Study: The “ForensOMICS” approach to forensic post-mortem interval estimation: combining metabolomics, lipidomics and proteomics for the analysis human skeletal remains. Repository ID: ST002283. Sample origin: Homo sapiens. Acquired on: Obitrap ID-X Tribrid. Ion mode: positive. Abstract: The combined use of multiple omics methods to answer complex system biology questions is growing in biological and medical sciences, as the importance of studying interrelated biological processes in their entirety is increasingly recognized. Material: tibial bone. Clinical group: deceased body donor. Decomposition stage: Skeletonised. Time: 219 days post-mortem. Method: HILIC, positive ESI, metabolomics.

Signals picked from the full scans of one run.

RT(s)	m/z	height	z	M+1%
152	710.447	4.8e4	-	-
152	467.801	4.7e4	-	-
152	408.368	4.6e4	-	-
152	644.406	4.5e4	-	-
152	798.499	4.4e4	-	-
152	243.185	4.4e4	-	-
152	139.122	4.4e4	-	-
152	584.471	4.1e4	-	-
152	484.379	4.1e4	-	-
152	625.427	3.9e4	-	-
152	392.373	3.7e4	-	-
152	946.652	3.5e4	-	-
152	111.091	3.3e4	-	-
152	223.117	3.0e4	-	-
152	503.311	6.3e4	2	51
152	327.380	5.7e4	-	-
152	525.324	5.6e4	-	-
153	328.265	4.2e4	-	-
153	243.119	2.1e5	-	-
153	221.138	8.6e4	-	-
153	580.929	3.9e4	-	-
154	596.508	8.8e4	1	42
154	512.414	7.2e4	-	-
154	275.146	5.5e4	-	-
155	312.201	2.3e5	-	-
155	535.900	2.2e5	2	38
155	624.454	2.1e5	-	-
155	684.560	1.1e5	1	44
155	832.633	1.1e5	-	-
155	572.931	8.2e4	-	-
155	591.362	8.0e4	-	-
155	708.509	7.0e4	-	-
155	187.093	6.8e4	-	-
155	722.508	6.5e4	-	-
155	569.349	6.3e4	-	-
155	340.232	5.9e4	-	-
155	709.513	5.4e4	-	-
155	757.033	5.3e4	-	-
155	436.399	4.7e4	-	-
155	804.487	3.9e4	-	-
155	519.040	3.2e4	-	-
155	860.664	1.8e5	-	-
155	992.742	1.5e5	1	59
155	370.243	1.3e5	-	-
155	728.586	1.3e5	1	45
155	640.534	1.1e5	1	38
155	788.607	1.0e5	-	-
155	296.127	9.4e4	-	-
155	613.375	9.1e4	-	-
155	386.238	8.5e4	-	-
155	570.456	8.5e4	-	-
155	848.512	7.0e4	-	-
155	859.101	5.2e4	-	-
155	297.154	5.0e4	-	-
155	543.339	4.7e4	-	-
155	314.180	4.3e4	-	-
155	253.127	4.1e4	-	-
155	414.269	4.0e4	-	-
155	564.070	3.7e4	-	-
155	279.158	3.3e4	-	-
155	114.066	3.2e4	-	-
156	297.190	1.7e5	-	-
156	250.106	1.5e5	-	-
156	430.263	1.4e5	-	-
156	358.206	1.0e5	-	-
156	358.243	9.8e4	-	-
156	314.216	9.0e4	-	-
156	172.096	7.6e4	-	-
156	235.117	7.4e4	-	-
156	154.086	6.9e4	-	-
156	582.370	6.1e4	-	-
156	492.376	5.8e4	-	-
156	842.023	4.9e4	-	-
156	298.185	4.7e4	-	-
156	260.164	3.6e4	-	-
156	182.092	2.1e5	-	-
156	264.064	1.9e5	-	-
156	402.232	8.4e4	-	-
156	184.096	6.3e4	-	-
156	232.096	5.6e4	-	-
157	150.054	1.5e5	-	-
157	121.966	1.5e5	-	-
157	103.955	1.3e5	-	-
157	229.117	1.0e5	-	-
157	197.091	8.6e4	-	-
157	286.139	8.6e4	-	-
157	214.179	8.3e4	-	-
157	125.070	7.6e4	-	-
157	123.964	7.1e4	-	-
157	213.123	6.7e4	-	-
157	149.070	5.8e4	-	-
157	314.138	5.4e4	-	-
157	177.102	2.1e5	-	-
157	152.070	1.4e5	-	-
157	211.107	1.3e5	-	-
157	212.143	1.2e5	-	-
157	186.221	1.1e5	-	-
157	267.169	1.0e5	-	-
157	518.315	9.6e4	-	-
157	227.138	9.5e4	-	-
157	272.257	9.2e4	-	-
157	562.342	8.6e4	-	-
157	225.122	8.1e4	-	-
157	223.107	6.9e4	-	-
157	128.070	6.6e4	-	-
157	342.212	6.4e4	-	-
157	260.143	6.3e4	-	-
157	279.075	6.1e4	-	-
157	183.101	5.0e4	-	-
158	111.055	1.3e5	-	-
158	474.290	1.0e5	-	-
158	318.299	9.1e4	-	-
158	409.183	8.8e4	-	-
158	340.284	7.9e4	-	-
158	181.169	5.1e4	-	-
158	187.126	5.1e4	-	-
158	194.092	4.8e4	-	-
158	496.303	4.8e4	-	-
158	228.195	4.6e4	-	-
158	124.039	3.0e4	-	-
159	233.078	2.1e5	-	-
159	328.232	2.1e5	-	-
159	372.259	1.2e5	-	-
159	326.216	1.1e5	-	-
159	107.070	1.0e5	-	-
159	174.112	9.6e4	-	-
159	193.169	7.9e4	-	-
159	459.279	7.9e4	-	-
159	329.315	7.3e4	-	-
159	144.174	6.6e4	-	-
159	227.211	6.2e4	-	-
159	606.368	5.8e4	-	-
159	497.234	5.7e4	-	-
159	295.237	4.3e4	-	-
159	129.102	3.9e4	-	-
159	481.261	1.9e5	-	-
159	370.735	1.8e5	-	-
159	179.154	1.7e5	-	-
159	277.104	1.0e5	-	-
159	157.169	9.2e4	-	-
159	453.209	9.2e4	-	-
159	365.157	4.9e4	-	-
159	655.415	4.1e4	-	-
160	379.248	2.3e5	-	-
160	146.060	1.8e5	-	-
160	525.286	1.4e5	-	-
160	166.086	1.2e5	-	-
160	202.085	7.5e4	-	-
160	392.748	2.2e5	2	35
160	290.268	2.1e5	-	-
160	274.273	1.9e5	-	-
160	414.761	1.4e5	-	-
160	164.143	1.0e5	-	-
160	569.312	7.6e4	-	-
160	167.154	7.1e4	-	-
160	945.648	5.0e4	-	-
160	864.535	4.9e4	-	-
160	230.247	4.8e4	-	-
160	965.713	4.7e4	-	-
160	760.460	4.2e4	-	-
160	538.677	3.9e4	-	-
161	282.190	1.6e5	-	-
161	210.127	1.5e5	-	-
161	219.174	1.3e5	-	-
161	804.487	3.7e4	-	-
161	670.087	3.1e4	-	-
162	436.774	7.4e4	-	-
162	295.226	3.7e4	-	-
162	138.066	3.3e4	-	-
162	279.158	3.1e4	-	-
162	960.592	1.3e5	-	-
162	656.529	8.0e4	-	-
162	329.164	7.4e4	-	-
162	663.451	6.1e4	-	-
162	716.435	5.6e4	-	-
162	648.378	5.6e4	-	-
162	516.300	5.2e4	-	-
162	690.994	4.7e4	-	-
162	735.020	4.0e4	-	-
162	127.058	3.6e4	-	-
163	188.200	2.2e5	-	-
163	276.137	1.8e5	-	-
163	189.052	1.1e5	-	-
163	148.086	9.5e4	-	-
163	168.122	7.3e4	-	-
163	604.352	7.0e4	-	-
163	694.420	7.0e4	-	-
163	298.185	6.8e4	-	-
163	237.138	6.2e4	-	-
163	560.326	5.7e4	-	-
163	277.190	4.6e4	-	-
163	458.787	4.4e4	-	-
163	228.231	4.3e4	-	-
163	252.149	4.2e4	-	-
163	414.320	3.5e4	-	-
163	269.210	3.5e4	-	-
164	182.190	2.3e5	-	-
164	297.227	1.2e5	-	-
164	189.138	5.8e4	-	-
164	198.127	2.0e5	-	-
